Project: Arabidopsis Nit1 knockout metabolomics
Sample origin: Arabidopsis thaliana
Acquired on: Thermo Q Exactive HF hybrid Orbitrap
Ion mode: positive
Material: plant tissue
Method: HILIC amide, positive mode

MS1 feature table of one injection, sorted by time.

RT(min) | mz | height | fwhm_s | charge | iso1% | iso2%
8.06 | 270.1187 | 1.1e6 | 3 | - | - | -
8.06 | 342.1401 | 1.0e6 | 2 | - | - | -
8.07 | 356.0772 | 4.5e6 | 3 | 1 | 11 | 15
8.07 | 114.0551 | 1.9e6 | 6 | - | - | -
8.07 | 212.0227 | 1.9e6 | 3 | - | - | -
8.07 | 279.1190 | 1.5e6 | 4 | - | - | -
8.07 | 330.1763 | 1.3e6 | 4 | - | - | -
8.07 | 344.1346 | 1.1e6 | 4 | - | - | -
8.07 | 323.0875 | 1.0e6 | 2 | - | - | -
8.07 | 247.1292 | 9.6e5 | 3 | - | - | -
8.07 | 263.1242 | 1.1e6 | 4 | - | - | -
8.08 | 192.0691 | 8.8e6 | 3 | - | - | -
8.08 | 146.0812 | 8.2e6 | 3 | 1 | 7 | 3
8.08 | 233.0924 | 5.6e6 | 3 | 1 | 18 | -
8.08 | 395.1931 | 3.4e6 | 2 | 1 | 19 | -
8.08 | 248.1132 | 2.7e6 | 3 | 1 | 12 | -
8.08 | 258.1187 | 2.4e6 | 3 | 1 | 9 | -
8.08 | 263.0742 | 1.8e6 | 3 | - | - | -
8.08 | 192.0868 | 1.8e6 | 3 | 1 | 10 | -
8.08 | 174.0764 | 1.4e6 | 3 | - | - | -
8.08 | 218.0775 | 1.2e6 | 3 | - | - | -
8.08 | 303.1378 | 1.2e6 | 3 | 1 | 15 | 14
8.08 | 330.1400 | 1.2e6 | 3 | - | - | -
8.08 | 310.1137 | 1.0e6 | 3 | - | - | -
8.08 | 223.0817 | 1.0e6 | 3 | - | - | -
8.08 | 516.2447 | 1.0e6 | 3 | 1 | 33 | -
8.09 | 280.0854 | 5.4e6 | 3 | 1 | 13 | -
8.09 | 228.1711 | 2.7e6 | 4 | 1 | 12 | -
8.09 | 413.1062 | 1.2e6 | 2 | - | - | -
8.09 | 325.1432 | 1.2e6 | 2 | - | - | -
8.09 | 230.1139 | 1.1e6 | 3 | - | - | -
8.09 | 326.1086 | 1.1e6 | 2 | - | - | -
8.09 | 100.0758 | 7.0e6 | 3 | - | - | -
8.09 | 113.0000 | 2.3e6 | 2 | - | - | -
8.09 | 254.0874 | 1.9e6 | 4 | - | - | -
8.09 | 408.1445 | 1.3e6 | 2 | - | - | -
8.09 | 240.2074 | 1.0e6 | 3 | - | - | -
8.11 | 429.1332 | 4.6e6 | 3 | 1 | 22 | -
8.11 | 112.0757 | 3.4e6 | 1 | - | - | -
8.11 | 70.0652 | 2.6e6 | 1 | - | - | -
8.11 | 83.0605 | 2.2e6 | 3 | - | - | -
8.11 | 163.1330 | 2.1e6 | 51 | - | - | -
8.11 | 134.0974 | 2.0e6 | 3 | - | - | -
8.11 | 209.0846 | 1.4e6 | 3 | - | - | -
8.12 | 545.2385 | 1.2e6 | 2 | - | - | -
8.12 | 454.1858 | 1.0e6 | 2 | - | - | -
8.12 | 112.0758 | 8.3e6 | 2 | 1 | 8 | -
8.12 | 70.0653 | 6.6e6 | 2 | - | - | -
8.12 | 287.0700 | 6.5e6 | 3 | 1 | 10 | -
8.12 | 189.1236 | 5.0e6 | 3 | 1 | 11 | -
8.12 | 303.1667 | 4.7e6 | 2 | - | - | -
8.12 | 249.1084 | 4.4e6 | 8 | 1 | 12 | -
8.12 | 217.1186 | 4.1e6 | 4 | 1 | 9 | -
8.12 | 414.1611 | 3.9e6 | 3 | 1 | 16 | -
8.12 | 176.1051 | 3.4e6 | 4 | - | - | -
8.12 | 404.1767 | 3.3e6 | 3 | 1 | 18 | -
8.12 | 112.0871 | 2.9e6 | 5 | 1 | 6 | -
8.12 | 516.1928 | 2.5e6 | 3 | 1 | 29 | -
8.12 | 230.1978 | 2.4e6 | 3 | - | - | -
8.12 | 571.2351 | 2.3e6 | 2 | 1 | 24 | -
8.12 | 213.0639 | 2.2e6 | 4 | - | - | -
8.12 | 235.0928 | 1.5e6 | 3 | - | - | -
8.12 | 158.0813 | 1.4e6 | 3 | - | - | -
8.12 | 157.0972 | 1.1e6 | 3 | - | - | -
8.12 | 356.1192 | 1.0e6 | 6 | - | - | -
8.13 | 116.0708 | 7.0e6 | 4 | - | - | -
8.13 | 197.0898 | 2.9e6 | 4 | 1 | 5 | -
8.13 | 435.0904 | 2.9e6 | 4 | 1 | 19 | -
8.13 | 419.1166 | 2.7e6 | 3 | 1 | 14 | -
8.13 | 416.1772 | 2.1e6 | 3 | 1 | 16 | -
8.13 | 200.1760 | 1.7e6 | 3 | - | - | -
8.13 | 357.2137 | 1.7e6 | 6 | 1 | 8 | -
8.13 | 252.1267 | 1.5e6 | 3 | - | - | -
8.13 | 312.1479 | 1.3e6 | 6 | 1 | 21 | -
8.13 | 213.0874 | 1.1e6 | 9 | - | - | -
8.14 | 222.0798 | 3.2e6 | 3 | - | - | -
8.14 | 84.0445 | 2.5e6 | 7 | - | - | -
8.14 | 162.0949 | 2.3e6 | 3 | - | - | -
8.14 | 204.0692 | 1.2e6 | 3 | - | - | -
8.14 | 335.0741 | 1.1e6 | 3 | - | - | -
8.15 | 187.1080 | 4.1e6 | 3 | - | - | -
8.15 | 164.0707 | 3.6e6 | 3 | 1 | 9 | -
8.15 | 306.0490 | 2.9e6 | 3 | - | - | -
8.15 | 177.0871 | 2.2e6 | 4 | - | - | -
8.15 | 419.1450 | 1.5e6 | 2 | - | - | -
8.15 | 329.1347 | 1.1e6 | 3 | - | - | -
8.15 | 494.1871 | 1.0e6 | 2 | - | - | -
8.17 | 219.0978 | 6.5e6 | 6 | 1 | 12 | -
8.17 | 286.0925 | 3.6e6 | 5 | 1 | 13 | -
8.17 | 118.0864 | 3.6e6 | 13 | - | - | -
8.17 | 306.1486 | 2.9e6 | 3 | - | - | -
8.17 | 260.1132 | 2.8e6 | 7 | - | - | -
8.17 | 349.1722 | 1.9e6 | 5 | 1 | 21 | -
8.17 | 236.0591 | 1.7e6 | 7 | - | - | -
8.17 | 259.0929 | 1.5e6 | 3 | - | - | -
8.17 | 184.0719 | 4.3e6 | 3 | - | - | -
8.17 | 118.0653 | 2.0e6 | 22 | - | - | -
8.17 | 204.0870 | 1.6e6 | 5 | - | - | -
8.17 | 220.0642 | 1.5e6 | 4 | - | - | -
8.18 | 319.0982 | 1.3e6 | 6 | - | - | -
